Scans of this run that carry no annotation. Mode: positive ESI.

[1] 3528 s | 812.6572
INTENSE, above 20% of base peak: 184.0727, 207.9973, 120.9657 | MODERATE, 5-20%: 185.0762, 605.5475, 124.9994, 146.9812 | FAINT, below 5%: 110.0208, 95.0853, 186.0768

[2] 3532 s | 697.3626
INTENSE, above 20% of base peak: 323.3012, 680.2700, 339.9697 | MODERATE, 5-20%: 305.3046, 312.2777, 678.9429, 311.3110, 599.6323 | FAINT, below 5%: 641.3795

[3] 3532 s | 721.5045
INTENSE, above 20% of base peak: 184.0726, 580.5353 | MODERATE, 5-20%: 185.0765 | FAINT, below 5%: 495.2314, 95.0849, 585.7778, 339.0543, 183.9344, 597.2424, 93.0103

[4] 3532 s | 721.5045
INTENSE, above 20% of base peak: 580.6014 | MODERATE, 5-20%: 579.7705, 704.5795 | FAINT, below 5%: 393.3700, 688.6967, 623.4708, 371.1818, 185.0814, 380.4344, 605.6094

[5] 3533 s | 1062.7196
INTENSE, above 20% of base peak: 498.4741, 412.2231, 425.0799, 801.7480, 455.2192, 1005.3020, 797.4574, 974.9443, 678.4014 | MODERATE, 5-20%: 440.2693

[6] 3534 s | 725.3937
INTENSE, above 20% of base peak: 627.5160, 365.2524, 682.5409, 362.2626, 364.3322, 707.4153, 605.7054 | MODERATE, 5-20%: 601.5847, 680.6316, 465.4133

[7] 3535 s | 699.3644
INTENSE, above 20% of base peak: 682.2163, 323.3229, 325.3256, 324.3835, 340.0516, 341.9992 | MODERATE, 5-20%: 340.9854, 682.8679 | FAINT, below 5%: 306.3759, 680.7176

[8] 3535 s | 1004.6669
INTENSE, above 20% of base peak: 948.6420, 786.4487, 219.1650, 834.6915, 550.3331 | MODERATE, 5-20%: 384.2758, 892.3965, 836.5776, 752.4244, 986.4918

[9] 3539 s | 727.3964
INTENSE, above 20% of base peak: 683.6705, 630.4429, 549.8486, 628.9524, 525.2828, 585.5631, 708.6056, 218.9993 | MODERATE, 5-20%: 414.3968, 288.1522

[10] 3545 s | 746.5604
INTENSE, above 20% of base peak: 605.5537, 183.9431 | FAINT, below 5%: 478.4457, 648.4990, 649.4546

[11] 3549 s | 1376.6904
INTENSE, above 20% of base peak: 1032.7427, 1358.3442, 1359.0505, 1317.0645, 990.6185, 1344.8323, 564.6176, 768.2753, 920.6631, 1298.7446

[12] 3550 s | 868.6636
INTENSE, above 20% of base peak: 184.0087, 184.9940 | MODERATE, 5-20%: 868.6661, 185.9936, 683.6127 | FAINT, below 5%: 661.7094, 583.4536, 781.7268, 525.4854, 770.7499

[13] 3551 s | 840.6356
INTENSE, above 20% of base peak: 184.0099, 655.5811 | MODERATE, 5-20%: 742.6691, 753.5756 | FAINT, below 5%: 633.6499, 524.4338, 660.7693, 207.9589, 782.6343, 556.3530

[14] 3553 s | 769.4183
INTENSE, above 20% of base peak: 589.6571, 607.7038 | MODERATE, 5-20%: 588.7093, 710.7167, 591.0005, 709.4661, 645.6700, 591.8303, 458.7812, 628.7346

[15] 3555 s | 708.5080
INTENSE, above 20% of base peak: 663.5466, 563.6884, 689.7397, 627.5115, 423.4013, 615.4857, 367.4434, 421.4949, 441.2749, 359.3704

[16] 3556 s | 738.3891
INTENSE, above 20% of base peak: 184.0728, 146.9813, 186.0773, 185.0764 | MODERATE, 5-20%: 591.5709, 295.3187, 294.3145, 264.2673, 164.0088, 592.5804

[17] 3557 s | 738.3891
INTENSE, above 20% of base peak: 591.5985, 695.6528, 613.6231, 597.5388, 592.5964, 721.6647, 614.7375, 720.6886, 493.5916, 558.6215

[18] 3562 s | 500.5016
INTENSE, above 20% of base peak: 392.3449, 374.4593, 440.0434, 482.9215, 373.2830, 420.5066, 402.2162, 463.7743 | MODERATE, 5-20%: 444.2465, 134.9829

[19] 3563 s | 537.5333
INTENSE, above 20% of base peak: 537.5262 | MODERATE, 5-20%: 239.2628 | FAINT, below 5%: 225.2660, 137.1101, 253.3195, 519.4323, 211.1751, 299.3305, 471.3011, 476.4098

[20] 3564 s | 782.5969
INTENSE, above 20% of base peak: 184.0728, 390.3073, 391.3103, 389.3040 | MODERATE, 5-20%: 146.9813, 393.2950, 392.2918, 295.3178, 95.0853, 599.4976

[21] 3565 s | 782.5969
INTENSE, above 20% of base peak: 641.6302, 393.3069, 392.3125, 394.2783, 764.6281, 390.3149, 391.3188, 723.5035 | MODERATE, 5-20%: 389.3056, 184.0026

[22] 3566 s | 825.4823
INTENSE, above 20% of base peak: 184.0729, 167.9792, 782.5140, 185.9898, 124.9372 | MODERATE, 5-20%: 226.0209, 185.0769, 142.9477, 124.9995 | FAINT, below 5%: 781.5087

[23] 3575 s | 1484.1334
INTENSE, above 20% of base peak: 780.5903, 392.2674, 704.6520 | MODERATE, 5-20%: 389.3736, 1030.8914, 954.9133, 639.6411, 512.5607 | FAINT, below 5%: 762.8361, 779.5928

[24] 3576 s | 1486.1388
INTENSE, above 20% of base peak: 781.6182, 780.5819, 782.6389, 392.2712, 393.2465, 705.5739 | MODERATE, 5-20%: 389.2663, 390.2821, 1032.8994, 704.6234

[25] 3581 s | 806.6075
INTENSE, above 20% of base peak: 418.2633, 523.3412, 184.0418, 788.5852, 389.3445, 763.6362 | MODERATE, 5-20%: 390.3060, 421.3459, 525.2570, 665.6941

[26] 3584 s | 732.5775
INTENSE, above 20% of base peak: 184.0730, 368.3232, 369.3265 | MODERATE, 5-20%: 367.3200, 340.2921 | FAINT, below 5%: 365.2621, 267.2873, 97.1011, 266.2856, 95.0855

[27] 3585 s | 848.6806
INTENSE, above 20% of base peak: 184.0434, 682.5068, 806.7031, 562.9617, 670.6907, 619.4580, 830.3956, 260.1763, 820.5953, 789.7155

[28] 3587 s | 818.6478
INTENSE, above 20% of base peak: 184.0731, 185.0767 | MODERATE, 5-20%: 818.6475, 186.0774 | FAINT, below 5%: 124.9997

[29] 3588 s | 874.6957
INTENSE, above 20% of base peak: 814.4982, 856.5852, 815.4520, 787.5322, 689.5049, 733.8291, 816.1747, 485.0716, 770.0514 | MODERATE, 5-20%: 549.2595

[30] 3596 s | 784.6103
INTENSE, above 20% of base peak: 184.0727 | MODERATE, 5-20%: 146.9811, 643.5892, 601.5139, 185.0768, 579.5279, 359.3136 | FAINT, below 5%: 186.0771, 120.9668, 95.0852

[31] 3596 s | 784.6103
INTENSE, above 20% of base peak: 622.6400, 725.6771, 643.7544, 184.0419, 604.7659, 686.5782, 603.6936, 642.6451, 620.6298, 586.7426

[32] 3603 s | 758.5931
INTENSE, above 20% of base peak: 368.3234, 184.0729, 369.3260, 367.3200 | MODERATE, 5-20%: 391.2788, 390.2758, 392.2826 | FAINT, below 5%: 294.3146, 340.2910, 339.2889

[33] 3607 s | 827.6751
INTENSE, above 20% of base peak: 184.0726 | MODERATE, 5-20%: 686.6205, 784.5322, 164.0077, 185.0763, 120.9655 | FAINT, below 5%: 260.0817, 488.2296, 371.0821, 186.0781

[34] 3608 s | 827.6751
INTENSE, above 20% of base peak: 686.5873, 809.6434, 784.6571, 684.6926 | MODERATE, 5-20%: 685.6880, 785.6578, 184.0315, 687.3380, 704.6329 | FAINT, below 5%: 810.5809

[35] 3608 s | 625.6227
INTENSE, above 20% of base peak: 339.3246, 567.6412, 607.5591 | MODERATE, 5-20%: 514.3561, 515.6086, 589.6266, 143.0948, 467.5255, 343.3378, 341.8465

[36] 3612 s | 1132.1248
INTENSE, above 20% of base peak: 498.3953, 499.3467, 1114.2008 | MODERATE, 5-20%: 1071.1946, 525.3336, 1091.0873, 288.0019, 770.7000, 404.2523, 505.2766

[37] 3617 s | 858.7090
INTENSE, above 20% of base peak: 264.2677, 602.5796, 207.9969 | MODERATE, 5-20%: 252.2676, 620.6013, 590.5915, 120.9651, 184.0727, 673.5114, 604.5892

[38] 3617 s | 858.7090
INTENSE, above 20% of base peak: 782.6725 | MODERATE, 5-20%: 800.6461, 673.6243, 620.6820, 771.6653, 638.7043 | FAINT, below 5%: 840.9277, 651.7314

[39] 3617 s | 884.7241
INTENSE, above 20% of base peak: 264.2681, 628.6041 | MODERATE, 5-20%: 252.2681, 646.6072, 184.0718, 616.5978, 782.6419, 624.8096 | FAINT, below 5%: 361.3482, 607.5966

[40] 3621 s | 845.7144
INTENSE, above 20% of base peak: 184.0730, 185.0766 | MODERATE, 5-20%: 186.0774 | FAINT, below 5%: 124.9995

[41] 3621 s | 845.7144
INTENSE, above 20% of base peak: 184.0704, 764.9669, 668.8645, 789.3848, 725.6549, 467.4153, 791.8960, 509.5103, 802.9712, 790.5533

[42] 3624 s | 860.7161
INTENSE, above 20% of base peak: 675.5728, 822.8376, 773.5646, 802.7427, 843.3628, 783.6292, 678.5660, 727.9027, 823.8245, 450.2427

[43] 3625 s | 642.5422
INTENSE, above 20% of base peak: 624.5963, 597.5540, 579.7066, 625.6932, 380.4538 | MODERATE, 5-20%: 262.3305, 610.8965, 495.4391, 578.6310, 385.2616

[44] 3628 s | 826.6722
INTENSE, above 20% of base peak: 685.7239, 808.7463 | MODERATE, 5-20%: 783.6676, 646.5825, 184.0868, 684.8640, 684.0326, 809.5460 | FAINT, below 5%: 686.8041, 794.4929

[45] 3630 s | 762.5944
INTENSE, above 20% of base peak: 762.5850, 322.3343, 184.0210 | MODERATE, 5-20%: 476.5102 | FAINT, below 5%: 294.3151, 324.2704, 642.8516, 719.7057, 608.6565, 741.3688

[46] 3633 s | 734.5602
INTENSE, above 20% of base peak: 183.9607, 593.5665 | MODERATE, 5-20%: 592.6036, 591.6780 | FAINT, below 5%: 716.8138, 357.0649, 594.2446

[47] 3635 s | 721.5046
INTENSE, above 20% of base peak: 184.0025, 580.6185, 703.5283, 665.4053, 675.6522, 623.5488, 648.5891, 579.6628, 676.6763, 649.7305

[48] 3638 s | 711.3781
INTENSE, above 20% of base peak: 337.3013, 694.2725, 339.9593 | MODERATE, 5-20%: 319.3306, 665.5182, 666.5563 | FAINT, below 5%: 692.7457, 591.7607, 664.4564

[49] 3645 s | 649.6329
INTENSE, above 20% of base peak: 591.6072, 631.7606 | MODERATE, 5-20%: 339.3622, 593.4745, 631.0572, 589.4861 | FAINT, below 5%: 604.8937, 291.3569, 341.3711, 265.2885

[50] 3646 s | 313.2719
INTENSE, above 20% of base peak: 257.2433, 239.1916, 313.2756, 109.0974, 95.1197, 123.0850 | MODERATE, 5-20%: 137.1797, 221.2778, 125.0809, 165.1707

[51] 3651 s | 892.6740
INTENSE, above 20% of base peak: 183.9668 | MODERATE, 5-20%: 832.5793, 833.7288, 707.7198, 606.5063 | FAINT, below 5%: 526.4438, 874.5831, 831.6300, 805.6093

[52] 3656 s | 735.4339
INTENSE, above 20% of base peak: 184.0728 | MODERATE, 5-20%: 185.0763 | FAINT, below 5%: 186.0778

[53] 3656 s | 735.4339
INTENSE, above 20% of base peak: 380.3683, 379.4005, 719.4454, 184.0060, 321.9829, 362.3609, 718.6642 | MODERATE, 5-20%: 361.3760, 184.9807, 323.0289

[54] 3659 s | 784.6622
INTENSE, above 20% of base peak: 184.0729, 264.2682, 265.2718 | MODERATE, 5-20%: 146.9815, 185.0754, 266.2760, 252.2689, 124.9993 | FAINT, below 5%: 95.0855, 253.0851

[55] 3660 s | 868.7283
INTENSE, above 20% of base peak: 792.6492, 810.6741, 183.9783 | MODERATE, 5-20%: 832.6903, 630.7365, 834.7622, 648.6567, 833.7311 | FAINT, below 5%: 793.3992, 805.7506

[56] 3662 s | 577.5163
INTENSE, above 20% of base peak: 577.5087, 265.1705 | MODERATE, 5-20%: 239.1683, 313.2431, 321.2412, 247.1854, 505.4645 | FAINT, below 5%: 503.5172, 487.4366, 221.0932

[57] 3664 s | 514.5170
INTENSE, above 20% of base peak: 353.4163, 406.3975, 497.4629, 199.1791, 388.4563 | MODERATE, 5-20%: 312.3714, 469.8593, 374.4608, 471.4304, 361.2903

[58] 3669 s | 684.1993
INTENSE, above 20% of base peak: 359.0279, 341.0172, 149.0446, 225.0426, 221.0840, 285.0091, 355.0695, 299.0612, 239.0945 | MODERATE, 5-20%: 281.0507

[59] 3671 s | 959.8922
INTENSE, above 20% of base peak: 899.9204, 941.7975, 942.8468, 302.0138, 704.4424, 650.6021, 828.0061, 371.2764, 924.0436, 879.0334

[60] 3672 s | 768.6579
INTENSE, above 20% of base peak: 264.2680, 265.2713, 266.2744 | MODERATE, 5-20%: 252.2678, 253.2713, 283.2818, 282.2785 | FAINT, below 5%: 284.2847, 254.2749, 341.3596

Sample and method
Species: Mus musculus
Acquired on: LTQ Orbitrap Velos
Extract: MPLEx chloroform/methanol, lipid phase
Method: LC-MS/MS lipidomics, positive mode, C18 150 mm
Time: 1 days
Material: brain cortex
Strain: C57BL/6J
Treatment: mock (PBS)
Project: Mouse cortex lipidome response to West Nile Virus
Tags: omics, lipidomics, WNV
